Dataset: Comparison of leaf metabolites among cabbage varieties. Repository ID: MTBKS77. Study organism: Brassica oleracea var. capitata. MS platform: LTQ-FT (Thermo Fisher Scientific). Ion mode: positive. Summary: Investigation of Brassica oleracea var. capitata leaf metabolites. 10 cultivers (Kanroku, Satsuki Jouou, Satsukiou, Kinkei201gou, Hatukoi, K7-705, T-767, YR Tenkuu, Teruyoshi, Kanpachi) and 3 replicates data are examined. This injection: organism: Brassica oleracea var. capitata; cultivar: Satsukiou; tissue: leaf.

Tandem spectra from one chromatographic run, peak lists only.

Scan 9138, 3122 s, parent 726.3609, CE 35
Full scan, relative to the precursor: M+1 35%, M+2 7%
432.3663 330
467.2995 259
523.4131 460
527.4793 444
559.5231 365
601.8119 232
613.2967 705
614.2508 999
707.5914 713
708.6078 258

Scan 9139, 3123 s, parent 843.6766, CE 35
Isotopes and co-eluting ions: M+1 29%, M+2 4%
499.3636 117
617.2944 109
662.4643 147
663.5245 197
680.4611 754
681.4048 999
741.0504 110
810.8177 202
824.8162 137
825.5926 141

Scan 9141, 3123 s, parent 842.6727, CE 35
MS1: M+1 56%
611.2379 23
644.5425 51
662.6509 106
680.5329 999
711.3701 24
824.6172 88

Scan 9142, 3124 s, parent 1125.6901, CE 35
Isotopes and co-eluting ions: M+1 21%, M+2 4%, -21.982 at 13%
995.6647 77
996.6426 32
1038.6848 37
1039.6610 24
1066.6090 999
1067.6445 545
1096.6777 42
1097.6360 25
1106.6437 220
1107.6608 152

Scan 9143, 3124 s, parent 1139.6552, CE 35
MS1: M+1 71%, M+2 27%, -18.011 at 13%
1010.7037 36
1081.5804 999
1111.6779 29
1121.0182 24
1121.6350 349

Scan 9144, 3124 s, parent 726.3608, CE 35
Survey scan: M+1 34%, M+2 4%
315.1492 156
383.3447 125
452.3149 143
524.6560 146
610.2943 117
613.2066 999
614.1768 119
630.8163 170
680.5737 185
707.4355 262

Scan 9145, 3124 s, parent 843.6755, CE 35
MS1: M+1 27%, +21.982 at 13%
506.7516 175
565.4244 140
593.3626 134
624.5966 116
663.7215 164
680.5998 935
681.5627 999
753.1367 137
824.9621 140
825.5975 601

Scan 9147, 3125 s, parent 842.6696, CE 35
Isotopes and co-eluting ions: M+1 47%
662.6053 168
680.4551 999
744.0948 26
824.7559 57

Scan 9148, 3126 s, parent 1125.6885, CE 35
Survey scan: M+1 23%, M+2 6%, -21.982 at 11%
995.6511 72
996.6545 63
1038.7709 33
1039.7903 30
1066.0480 127
1066.7048 706
1067.6586 999
1097.7717 35
1106.6306 203
1107.6838 272

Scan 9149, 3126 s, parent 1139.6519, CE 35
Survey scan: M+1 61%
1010.5153 38
1053.6400 30
1081.6343 999
1111.8052 24
1121.6726 388

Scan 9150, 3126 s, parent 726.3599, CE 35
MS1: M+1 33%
255.2226 686
367.1537 358
453.6688 492
516.7048 596
563.6227 382
613.5970 566
614.6495 836
697.5524 999
707.3018 971
708.3317 453

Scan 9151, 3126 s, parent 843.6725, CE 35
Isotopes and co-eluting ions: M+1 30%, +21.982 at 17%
488.7046 97
587.2584 95
600.8026 125
662.5526 142
663.3233 161
680.3209 668
681.4824 999
761.3343 109
824.5219 227
825.5363 231

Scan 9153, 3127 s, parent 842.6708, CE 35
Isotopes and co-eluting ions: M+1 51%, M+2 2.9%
282.9557 25
662.5335 183
680.5421 999
824.0727 25
824.7096 67

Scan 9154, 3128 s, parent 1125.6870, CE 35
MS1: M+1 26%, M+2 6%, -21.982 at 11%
995.6440 60
996.6823 44
1038.7771 40
1039.8252 23
1066.6272 999
1067.6550 679
1096.7393 42
1097.7023 28
1106.6788 231
1107.6838 194

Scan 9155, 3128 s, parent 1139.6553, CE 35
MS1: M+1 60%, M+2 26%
1010.6477 51
1053.6670 32
1081.5709 999
1111.6093 31
1121.6219 404

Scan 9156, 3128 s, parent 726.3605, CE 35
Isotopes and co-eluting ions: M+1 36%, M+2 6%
482.1928 546
606.4099 346
612.6867 999
613.4373 620
614.1536 241
669.5128 363
690.5671 263
698.3247 195
707.6878 261
708.4088 221

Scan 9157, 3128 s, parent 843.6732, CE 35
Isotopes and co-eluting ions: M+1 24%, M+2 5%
579.3015 77
655.2573 72
663.6373 189
680.3759 999
681.4175 795
690.8810 96
713.4877 125
811.7424 126
824.6172 174
825.3925 224

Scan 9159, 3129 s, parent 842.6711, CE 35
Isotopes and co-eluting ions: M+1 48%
662.6763 117
680.4344 999
824.5369 89

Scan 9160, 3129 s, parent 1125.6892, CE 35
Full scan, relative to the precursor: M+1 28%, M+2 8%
995.6642 64
996.6633 25
1038.6421 29
1066.6417 999
1067.6752 388
1096.7061 34
1106.6858 230
1107.6887 105

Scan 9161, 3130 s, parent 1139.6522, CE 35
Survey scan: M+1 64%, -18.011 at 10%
1010.5090 37
1053.7368 28
1081.6163 999
1111.6797 31
1121.6575 391

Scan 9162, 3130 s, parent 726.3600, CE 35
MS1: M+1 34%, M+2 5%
515.9216 134
613.3428 999
614.7531 413
622.4957 168
640.3168 94
641.4985 103
695.6753 288
707.1350 99
707.9654 242
708.6791 182

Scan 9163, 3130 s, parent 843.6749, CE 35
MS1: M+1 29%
603.6588 106
663.6312 221
680.4869 780
681.6058 999
698.8466 198
755.7706 89
761.9271 250
819.5615 122
825.4807 450
827.3943 105

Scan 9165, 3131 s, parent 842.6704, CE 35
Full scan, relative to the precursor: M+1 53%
560.7490 25
599.6684 58
662.6880 78
680.4919 999
806.7781 31
823.6432 32
824.5821 71

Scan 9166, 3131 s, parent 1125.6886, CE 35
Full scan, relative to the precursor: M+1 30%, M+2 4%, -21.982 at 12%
995.5774 63
996.7151 47
1038.6554 36
1065.9352 104
1066.6771 999
1067.6484 839
1096.6432 45
1097.7583 37
1106.6742 260
1107.6992 213

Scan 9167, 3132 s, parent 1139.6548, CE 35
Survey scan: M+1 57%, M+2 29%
1010.5215 42
1053.7852 31
1081.6117 999
1111.6826 31
1121.0518 32
1121.6814 381

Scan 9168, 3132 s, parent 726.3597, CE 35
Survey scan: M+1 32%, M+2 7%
389.2671 321
516.3544 225
526.7975 265
596.4971 296
613.3040 999
614.0906 487
627.5257 268
629.1675 272
634.9296 261
707.9309 239

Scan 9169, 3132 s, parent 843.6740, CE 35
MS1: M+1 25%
643.8279 142
680.4938 968
681.5335 999
713.3027 135
717.7789 142
789.3580 144
811.8221 177
820.4802 227
824.9273 371
825.7939 471

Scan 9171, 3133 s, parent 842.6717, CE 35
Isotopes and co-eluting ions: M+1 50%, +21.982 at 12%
599.5158 44
662.6996 156
679.8754 91
680.4899 999
820.0051 36
824.8167 29

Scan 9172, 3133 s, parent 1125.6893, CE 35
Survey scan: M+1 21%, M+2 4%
995.6337 81
996.6677 45
1039.7444 37
1066.0582 149
1066.7532 999
1067.6816 726
1096.7292 46
1097.8156 33
1106.7147 238
1107.7202 160

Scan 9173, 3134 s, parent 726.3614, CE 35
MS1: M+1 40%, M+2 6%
413.4055 272
445.4871 346
465.3854 164
485.3478 130
516.4660 163
613.3678 999
613.9759 237
614.6138 437
707.5605 775
708.3599 376

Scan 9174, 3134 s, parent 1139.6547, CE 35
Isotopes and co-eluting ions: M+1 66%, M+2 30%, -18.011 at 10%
1010.5190 40
1053.7231 30
1081.5703 999
1111.6677 26
1121.6340 403

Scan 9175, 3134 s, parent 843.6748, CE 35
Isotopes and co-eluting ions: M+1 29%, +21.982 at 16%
663.5290 140
677.6785 205
680.5700 665
681.5261 999
712.9331 197
757.5746 115
797.5892 111
811.5334 170
824.8166 152
825.5213 286

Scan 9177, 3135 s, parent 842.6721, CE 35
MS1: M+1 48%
553.9659 23
662.5052 148
680.4296 999
681.1491 35
819.9451 24
824.6270 34

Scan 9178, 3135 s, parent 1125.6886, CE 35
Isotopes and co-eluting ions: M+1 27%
995.6194 60
996.6216 40
1038.7407 28
1039.7203 22
1066.5958 999
1067.6738 490
1096.6653 46
1106.6843 250
1107.6843 113

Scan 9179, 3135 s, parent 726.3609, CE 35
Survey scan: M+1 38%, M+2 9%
333.2075 203
578.3135 224
612.9009 410
613.5471 999
614.5993 715
638.3428 389
697.4080 244
700.7335 247
707.8072 550
708.4267 192

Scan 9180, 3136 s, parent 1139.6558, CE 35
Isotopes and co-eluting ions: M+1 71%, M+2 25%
1010.7479 39
1053.6143 30
1081.5757 999
1111.7607 25
1121.6157 368

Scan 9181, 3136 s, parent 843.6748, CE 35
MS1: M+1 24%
382.4299 82
645.6546 92
662.5722 204
663.6724 138
680.4102 999
681.5193 689
808.4932 125
824.6677 156
825.5282 598
826.6224 76

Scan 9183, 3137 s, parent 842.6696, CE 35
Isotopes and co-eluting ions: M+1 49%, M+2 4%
662.6186 112
680.4140 999
823.8120 34
824.5967 51

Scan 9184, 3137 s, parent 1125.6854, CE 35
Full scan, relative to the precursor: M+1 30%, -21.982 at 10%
995.6266 73
996.6951 37
1038.7583 30
1066.0006 135
1066.6940 999
1067.6470 601
1096.7206 37
1097.8083 24
1106.6481 252
1107.6511 155

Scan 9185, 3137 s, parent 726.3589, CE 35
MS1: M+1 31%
292.9239 190
474.5212 224
578.7186 444
596.5748 356
612.4455 698
613.5090 999
631.3984 261
679.8029 223
707.5685 577
708.6791 221

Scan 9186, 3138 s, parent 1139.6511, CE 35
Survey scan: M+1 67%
1010.4794 36
1053.6456 30
1081.6135 999
1111.6057 29
1121.6250 383

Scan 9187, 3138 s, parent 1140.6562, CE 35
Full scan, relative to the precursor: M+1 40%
914.6176 22
1010.5293 53
1011.6644 36
1053.5771 24
1054.7347 27
1081.6823 999
1082.6274 806
1112.5569 31
1121.6804 361
1122.7485 371

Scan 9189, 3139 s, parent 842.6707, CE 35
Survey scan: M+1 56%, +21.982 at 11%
599.4382 23
662.5539 112
680.4611 999
711.8055 22
743.3411 21
782.8013 30
824.7137 117

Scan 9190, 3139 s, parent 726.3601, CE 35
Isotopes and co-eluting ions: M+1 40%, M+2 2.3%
350.9777 185
371.1963 353
476.4147 180
496.7664 129
511.4584 148
557.5001 219
612.5194 279
613.4996 881
614.5619 371
707.5226 999

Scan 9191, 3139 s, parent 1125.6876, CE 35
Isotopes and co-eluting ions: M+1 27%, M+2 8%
995.7159 80
996.7599 55
1038.7285 33
1066.0361 166
1066.7346 999
1067.6653 906
1096.6594 42
1097.7864 34
1106.6444 269
1107.6782 229

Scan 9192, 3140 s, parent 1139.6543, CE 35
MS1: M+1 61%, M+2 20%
1010.6265 45
1053.7174 29
1081.6180 999
1111.6116 22
1121.6431 400

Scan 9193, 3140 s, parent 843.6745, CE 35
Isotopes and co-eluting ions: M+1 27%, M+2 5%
278.2173 126
471.3243 140
605.3868 135
679.8253 180
680.4942 809
681.5649 999
769.6503 254
797.4768 154
802.1075 128
825.8419 165

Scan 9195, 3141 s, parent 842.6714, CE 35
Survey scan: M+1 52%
599.5329 25
662.5166 127
680.4390 999
824.4374 82

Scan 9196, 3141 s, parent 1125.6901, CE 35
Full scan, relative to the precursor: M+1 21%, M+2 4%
995.7327 66
996.6348 41
1038.7509 33
1066.1541 224
1066.7708 999
1067.6715 711
1096.6545 40
1097.7498 34
1106.7188 280
1107.7086 194

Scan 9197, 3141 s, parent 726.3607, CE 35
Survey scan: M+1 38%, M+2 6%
269.1656 294
364.2484 308
469.2800 526
552.9996 261
554.1304 247
609.4444 286
613.6046 614
661.3989 239
707.4852 999
708.7650 605

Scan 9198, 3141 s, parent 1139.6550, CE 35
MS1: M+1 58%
1010.5210 42
1053.5868 34
1081.5720 999
1111.6564 27
1121.5948 374

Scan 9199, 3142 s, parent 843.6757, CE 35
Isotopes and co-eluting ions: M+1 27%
593.3947 130
680.2836 999
681.4728 860
694.2805 87
703.6337 166
713.4919 83
811.1608 101
824.5181 107
825.4272 107
827.3425 83

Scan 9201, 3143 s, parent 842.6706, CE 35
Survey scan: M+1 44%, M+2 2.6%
662.6223 30
680.6052 999
824.5959 62

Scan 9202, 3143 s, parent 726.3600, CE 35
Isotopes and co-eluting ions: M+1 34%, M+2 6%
405.4841 113
596.4755 668
613.4995 999
614.4214 144
626.8890 142
637.7154 155
679.4167 158
707.1454 316
707.7719 299
708.3803 152

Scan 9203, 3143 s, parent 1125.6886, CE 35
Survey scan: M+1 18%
995.6365 69
996.7349 57
1038.6333 32
1039.6973 35
1066.6727 999
1067.6578 847
1097.7834 44
1106.1354 27
1106.7419 208
1107.7589 222

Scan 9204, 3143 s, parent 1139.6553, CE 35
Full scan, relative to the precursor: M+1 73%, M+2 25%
1010.5809 42
1053.5302 29
1081.6165 999
1111.7026 29
1121.6536 391

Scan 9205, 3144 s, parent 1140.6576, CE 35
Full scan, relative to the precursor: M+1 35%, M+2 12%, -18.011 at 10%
1010.6202 42
1053.6136 24
1054.6940 30
1081.6912 999
1082.6838 775
1111.7080 29
1112.7312 25
1121.6965 345
1122.6648 369

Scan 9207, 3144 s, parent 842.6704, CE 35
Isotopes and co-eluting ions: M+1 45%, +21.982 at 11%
585.5839 25
599.4547 28
662.6033 134
680.5150 999
760.8948 33
824.4611 34

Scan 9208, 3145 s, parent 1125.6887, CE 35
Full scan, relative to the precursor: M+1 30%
864.4958 23
995.6375 67
996.6217 29
1038.6394 32
1066.5856 999
1067.6489 508
1096.6194 32
1097.6814 25
1106.6409 204
1107.6899 156

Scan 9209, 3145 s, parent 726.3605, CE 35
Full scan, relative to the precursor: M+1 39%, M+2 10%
293.2241 156
469.2823 135
596.5129 177
613.0316 302
613.7980 418
636.3943 170
639.3057 130
655.5002 301
707.5300 999
708.4288 141

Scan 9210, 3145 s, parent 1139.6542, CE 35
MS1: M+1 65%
1010.5837 41
1053.6682 27
1081.6133 999
1111.6769 27
1121.7179 379

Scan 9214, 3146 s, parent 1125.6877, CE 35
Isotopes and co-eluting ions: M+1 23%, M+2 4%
995.6663 94
996.7380 66
1039.7013 40
1066.1240 232
1066.8673 999
1067.7344 858
1096.7939 33
1097.7346 43
1106.6432 220
1107.7131 241

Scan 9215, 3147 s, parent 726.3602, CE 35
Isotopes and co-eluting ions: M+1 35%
331.2560 119
362.3401 175
363.2275 125
532.2991 115
586.6512 191
613.4903 999
614.6132 198
655.4979 296
697.3527 144
706.8181 145

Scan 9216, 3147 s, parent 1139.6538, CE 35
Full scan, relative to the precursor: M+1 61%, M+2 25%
1010.6055 31
1053.7694 29
1081.5762 999
1111.6692 27
1121.6301 394

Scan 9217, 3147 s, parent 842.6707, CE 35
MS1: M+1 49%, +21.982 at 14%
529.4834 22
599.4932 38
644.2363 21
662.6953 65
680.4341 999
824.2443 36
824.8572 23

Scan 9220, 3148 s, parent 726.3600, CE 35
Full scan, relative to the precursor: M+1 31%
469.1677 138
514.8334 176
516.5421 202
535.3680 194
613.4944 999
614.4690 376
631.4888 148
659.2355 144
707.6121 324
708.3187 174

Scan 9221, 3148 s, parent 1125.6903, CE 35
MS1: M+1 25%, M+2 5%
995.6481 71
996.6407 38
1038.6490 32
1066.6345 999
1067.6611 545
1096.6984 37
1097.7900 21
1106.6694 231
1107.7169 139

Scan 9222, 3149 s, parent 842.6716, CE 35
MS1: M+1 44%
547.8524 29
562.6467 20
599.4931 44
662.6815 148
680.4227 999
824.5405 139

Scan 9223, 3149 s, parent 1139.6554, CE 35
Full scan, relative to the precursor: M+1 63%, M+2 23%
914.6189 22
1010.5929 36
1053.6525 38
1081.5806 999
1111.5840 25
1121.6080 382

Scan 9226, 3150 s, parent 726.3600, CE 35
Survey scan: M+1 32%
329.0710 287
545.4141 255
595.3958 297
612.4446 303
613.5220 397
622.4413 264
626.7658 445
628.2303 341
640.7519 323
707.6915 999

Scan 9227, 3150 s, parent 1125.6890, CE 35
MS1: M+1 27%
995.6948 60
996.6425 31
1038.7267 29
1039.7069 22
1066.6523 999
1067.6674 446
1096.6842 34
1106.6978 216
1107.7063 120

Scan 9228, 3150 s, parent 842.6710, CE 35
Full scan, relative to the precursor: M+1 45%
526.2762 21
553.3943 21
662.4167 65
680.4833 999
723.7231 21
757.3872 27
761.2283 22
777.3743 32
810.3162 26
824.5699 73

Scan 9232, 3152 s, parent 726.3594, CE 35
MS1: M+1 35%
366.2603 261
398.2333 239
467.3412 316
482.3109 281
586.3151 205
613.4030 999
628.2693 341
679.3878 380
707.5983 549
708.5065 340

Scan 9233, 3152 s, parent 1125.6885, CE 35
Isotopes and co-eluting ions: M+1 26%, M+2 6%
995.6870 73
996.6785 31
1038.7334 34
1039.7617 22
1066.5977 999
1067.6681 537
1096.6013 37
1097.6782 27
1106.6282 240
1107.6455 143

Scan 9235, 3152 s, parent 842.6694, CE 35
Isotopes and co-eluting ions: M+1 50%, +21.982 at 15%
550.8011 28
597.7059 24
599.5635 60
613.5394 21
644.5884 29
662.5974 116
680.4708 999
711.5847 31
824.1175 29
824.9375 56

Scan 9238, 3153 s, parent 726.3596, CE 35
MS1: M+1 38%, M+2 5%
468.6830 351
611.8071 707
613.4565 999
614.5460 676
631.6222 506
636.4587 560
641.6343 400
693.9040 335
707.4125 361
708.2558 692

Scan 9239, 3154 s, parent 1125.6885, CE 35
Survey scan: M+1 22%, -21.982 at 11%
995.5005 91
996.6714 39
1038.7119 37
1065.9987 135
1066.6653 999
1067.6472 590
1096.6467 36
1097.6414 27
1106.6689 260
1107.6583 165

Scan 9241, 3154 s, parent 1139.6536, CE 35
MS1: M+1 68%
1010.6211 36
1053.5894 37
1081.6339 999
1111.6511 32
1121.6716 371

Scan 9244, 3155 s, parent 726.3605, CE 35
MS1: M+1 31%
457.1942 412
513.4777 365
514.3077 321
558.3660 295
609.5237 313
612.8774 887
613.5219 759
654.4558 438
667.5288 269
707.4043 999

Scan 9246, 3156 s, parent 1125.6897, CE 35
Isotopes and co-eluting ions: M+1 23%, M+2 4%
995.6482 70
996.7209 58
1038.7415 32
1039.7372 24
1066.5934 999
1067.6536 808
1096.6895 42
1097.7023 27
1106.6984 209
1107.7158 228

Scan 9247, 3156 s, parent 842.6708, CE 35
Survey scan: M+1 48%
659.2239 35
662.6636 113
679.9822 76
680.5854 999
685.2671 20
760.5248 20
824.0439 40
824.6968 53

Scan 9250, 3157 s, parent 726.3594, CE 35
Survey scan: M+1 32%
298.1469 244
372.2675 228
584.6935 225
595.4429 258
596.4332 653
609.4411 310
613.3671 902
639.6661 210
707.6425 999
708.5300 475

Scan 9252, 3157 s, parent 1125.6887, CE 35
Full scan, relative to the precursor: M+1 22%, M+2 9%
864.5354 26
995.6606 71
996.6831 47
1038.6477 41
1066.0844 210
1066.6969 999
1067.6528 555
1096.6796 39
1106.6864 272
1107.6877 162

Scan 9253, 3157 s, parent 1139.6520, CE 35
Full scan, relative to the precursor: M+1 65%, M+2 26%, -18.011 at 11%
1010.5320 38
1053.6987 29
1081.6135 999
1111.5930 30
1121.6385 382

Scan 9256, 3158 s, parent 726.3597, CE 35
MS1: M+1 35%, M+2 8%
498.0510 136
549.0305 195
595.2629 147
596.5167 559
609.3267 228
612.6942 222
613.5359 999
627.4323 186
707.6703 469
708.4709 515

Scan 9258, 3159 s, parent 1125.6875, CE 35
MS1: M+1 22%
995.6182 60
996.6284 52
1038.6064 35
1039.7285 31
1066.5576 999
1067.6428 700
1096.6434 43
1097.6736 28
1106.6604 209
1107.6654 203

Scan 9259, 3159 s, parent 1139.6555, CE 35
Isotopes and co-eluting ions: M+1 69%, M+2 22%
1010.5765 29
1053.7646 28
1081.5735 999
1111.7217 39
1121.7322 377

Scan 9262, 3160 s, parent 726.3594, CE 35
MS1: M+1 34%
319.3489 351
333.2413 310
467.4552 328
469.5269 321
514.5471 370
521.4857 589
582.3785 519
613.3669 758
614.7184 308
707.4493 999

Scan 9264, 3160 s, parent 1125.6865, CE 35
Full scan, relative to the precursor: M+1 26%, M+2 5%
995.7263 60
996.6178 62
1038.5878 38
1039.6085 33
1066.6423 999
1067.6555 761
1096.7646 34
1097.6191 33
1106.6865 233
1107.6802 205

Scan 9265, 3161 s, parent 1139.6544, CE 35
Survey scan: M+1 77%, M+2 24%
1010.7208 40
1053.6226 30
1081.5986 999
1111.6298 37
1121.7405 409

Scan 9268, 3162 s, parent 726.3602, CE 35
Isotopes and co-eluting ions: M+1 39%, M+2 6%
456.2411 290
499.3472 346
585.5804 220
595.7402 245
596.4003 507
613.5363 999
614.5840 360
655.4919 227
707.5302 783
708.3338 552

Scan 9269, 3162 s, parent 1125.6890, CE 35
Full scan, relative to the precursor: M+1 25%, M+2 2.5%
995.6746 69
996.7025 29
1038.7458 27
1066.6189 999
1067.6989 453
1096.5488 28
1097.7235 20
1106.6294 215
1107.6924 126

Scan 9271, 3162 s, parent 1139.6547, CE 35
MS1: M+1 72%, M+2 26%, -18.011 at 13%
1010.6848 35
1053.5234 34
1081.5978 999
1111.7675 23
1121.6270 401

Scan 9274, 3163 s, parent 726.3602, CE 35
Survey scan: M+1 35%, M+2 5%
515.4779 61
587.5140 62
595.3898 140
596.4246 999
609.5665 96
613.4694 671
614.4979 82
629.5433 99
692.4037 69
707.9775 568

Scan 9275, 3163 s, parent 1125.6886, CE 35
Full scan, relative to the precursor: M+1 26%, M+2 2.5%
995.6709 61
996.7026 28
1038.8816 28
1066.6316 999
1067.6790 539
1096.7124 33
1106.6748 229
1107.8131 132

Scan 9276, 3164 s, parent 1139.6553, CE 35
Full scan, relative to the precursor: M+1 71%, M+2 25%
1010.5449 43
1053.5809 37
1080.9169 89
1081.6216 999
1111.7153 29
1121.6130 390

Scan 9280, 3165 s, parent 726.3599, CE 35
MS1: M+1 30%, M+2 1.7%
371.3399 218
525.4805 199
613.5818 999
614.3067 280
616.3405 269
619.1153 183
655.3608 209
689.5944 256
698.5911 185
707.4534 639

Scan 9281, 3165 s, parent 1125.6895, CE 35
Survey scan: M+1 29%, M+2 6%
995.6503 58
996.6531 48
1038.7317 41
1039.6337 27
1066.6228 999
1067.6841 782
1096.7341 40
1097.7837 31
1106.6484 233
1107.7177 210

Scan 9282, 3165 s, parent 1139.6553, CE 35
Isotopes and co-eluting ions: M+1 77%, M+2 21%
1010.6611 53
1053.6532 37
1080.9675 56
1081.6462 999
1111.6648 36
1121.6265 392

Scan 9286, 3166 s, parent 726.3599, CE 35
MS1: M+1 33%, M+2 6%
338.3004 103
455.2961 100
596.4265 999
609.3630 100
613.3900 311
614.3970 197
695.4068 130
707.2975 264
707.9583 311
708.7124 211
